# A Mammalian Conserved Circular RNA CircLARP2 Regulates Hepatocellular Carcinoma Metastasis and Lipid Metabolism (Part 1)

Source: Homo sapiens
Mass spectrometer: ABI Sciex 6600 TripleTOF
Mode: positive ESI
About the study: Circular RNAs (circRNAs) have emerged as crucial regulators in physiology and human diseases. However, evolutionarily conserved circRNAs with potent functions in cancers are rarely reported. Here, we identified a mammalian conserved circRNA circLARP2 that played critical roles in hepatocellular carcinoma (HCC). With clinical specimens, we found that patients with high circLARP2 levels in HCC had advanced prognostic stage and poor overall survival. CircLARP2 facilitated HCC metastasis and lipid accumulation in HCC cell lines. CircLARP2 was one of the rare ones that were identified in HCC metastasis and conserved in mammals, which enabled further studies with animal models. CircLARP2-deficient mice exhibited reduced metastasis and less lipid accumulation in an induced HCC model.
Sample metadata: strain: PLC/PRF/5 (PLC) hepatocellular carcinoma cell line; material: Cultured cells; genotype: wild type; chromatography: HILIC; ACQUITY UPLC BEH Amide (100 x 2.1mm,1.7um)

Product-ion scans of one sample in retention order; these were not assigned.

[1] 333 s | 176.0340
productMz <- c(86.9965, 70.0632, 71.0677, 134.0144, 176.0304)
height <- c(100, 50, 50, 50, 50)

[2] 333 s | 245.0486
productMz <- c(134.0144)
height <- c(100)

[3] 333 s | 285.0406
productMz <- c(134.0193, 136.0490, 62.9793, 156.0000, 132.0049, 142.9647, 112.9560, 120.9576, 154.0527)
height <- c(100, 41, 34, 15, 10, 10, 5, 5, 5)

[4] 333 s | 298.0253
productMz <- c(134.0193, 142.9462, 124.9385, 256.9800)
height <- c(100, 8, 5, 3)

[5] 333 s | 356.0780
productMz <- c(134.0161)
height <- c(100)

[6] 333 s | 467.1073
productMz <- c(134.0177, 245.0498, 356.0765)
height <- c(100, 62, 41)

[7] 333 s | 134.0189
productMz <- c(44.0502, 43.0284, 68.0512, 70.0667)
height <- c(100, 20, 20, 20)

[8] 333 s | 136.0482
productMz <- c(91.0588)
height <- c(100)

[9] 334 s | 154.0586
productMz <- c(136.0507)
height <- c(100)

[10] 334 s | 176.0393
productMz <- c(62.9838, 134.0193, 86.9899, 62.9760, 71.0630, 143.0117)
height <- c(100, 100, 67, 33, 33, 33)

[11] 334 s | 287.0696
productMz <- c(134.0161, 176.0379, 158.0338, 86.9912, 136.0474, 65.0117, 143.0117, 62.9849, 124.9306, 154.0614)
height <- c(100, 71, 20, 7, 7, 3, 3, 2, 2, 2)

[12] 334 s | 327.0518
productMz <- c(134.0193, 198.0092, 198.0231, 195.9974, 131.9984, 176.0398)
height <- c(100, 12, 9, 4, 3, 3)

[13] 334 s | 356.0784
productMz <- c(134.0177)
height <- c(100)

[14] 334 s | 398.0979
productMz <- c(176.0360, 134.0177, 287.0726, 158.0214)
height <- c(100, 33, 8, 2)

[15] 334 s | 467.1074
productMz <- c(134.0193, 245.0520, 356.0685, 128.9487, 136.0507, 176.0379, 336.0931)
height <- c(100, 89, 50, 4, 4, 4, 4)

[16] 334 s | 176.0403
productMz <- c(62.9804, 86.9886, 134.0128, 142.9983)
height <- c(100, 100, 67, 33)

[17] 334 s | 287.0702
productMz <- c(134.0161, 176.0398, 158.0285, 132.0759, 86.9952, 138.0511, 62.9826, 90.0518, 136.0441, 137.0573)
height <- c(100, 92, 23, 11, 8, 6, 5, 5, 5, 5)

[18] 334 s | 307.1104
productMz <- c(134.0193, 176.0360, 158.0302, 86.9912, 136.0490, 62.9793, 143.0067, 65.0083, 154.0596)
height <- c(100, 98, 18, 15, 7, 3, 3, 2, 2)

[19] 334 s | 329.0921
productMz <- c(176.0398, 134.0210, 158.0302, 62.9838, 86.9912)
height <- c(100, 69, 16, 3, 3)

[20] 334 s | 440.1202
productMz <- c(176.0398, 329.0893, 134.0177, 287.0726, 128.9503, 285.0548, 287.0845, 158.0196, 177.0331, 245.0476)
height <- c(100, 53, 13, 7, 3, 3, 3, 2, 2, 2)

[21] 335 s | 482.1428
productMz <- c(176.0379, 329.0868, 134.0177, 154.0544, 311.0753, 287.0560, 309.0389)
height <- c(100, 100, 5, 5, 3, 3, 3)

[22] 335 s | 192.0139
productMz <- c(102.0908, 147.0989)
height <- c(100, 100)

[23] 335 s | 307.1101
productMz <- c(176.0398, 134.0177, 158.0285, 86.9899, 136.0507, 132.0807, 62.9826)
height <- c(100, 69, 14, 8, 6, 4, 2)

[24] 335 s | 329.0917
productMz <- c(176.0416, 134.0193, 158.0285, 86.9912, 62.9804)
height <- c(100, 70, 12, 8, 2)

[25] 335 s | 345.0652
productMz <- c(192.0164, 176.0416, 134.0145, 134.0291, 149.9829, 150.0002, 173.9986, 192.1001)
height <- c(100, 32, 24, 24, 16, 16, 8, 8)

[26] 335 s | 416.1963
productMz <- c(154.0579, 136.0474)
height <- c(100, 31)

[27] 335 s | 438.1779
productMz <- c(176.0398, 134.0210, 154.0562, 307.1028)
height <- c(100, 7, 3, 3)

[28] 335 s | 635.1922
productMz <- c(329.0995, 482.1492, 176.0435, 635.1901)
height <- c(100, 90, 15, 8)

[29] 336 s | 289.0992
productMz <- c(134.0177, 176.0360, 158.0214, 176.0547, 136.0146, 158.1115, 158.1221)
height <- c(100, 100, 67, 67, 33, 33, 33)

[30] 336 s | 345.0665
productMz <- c(192.0164, 176.0397, 149.9898, 134.0193, 158.0284, 174.0022, 78.9564, 102.9601, 128.9455, 149.9795)
height <- c(100, 28, 25, 14, 7, 7, 3, 3, 3, 3)
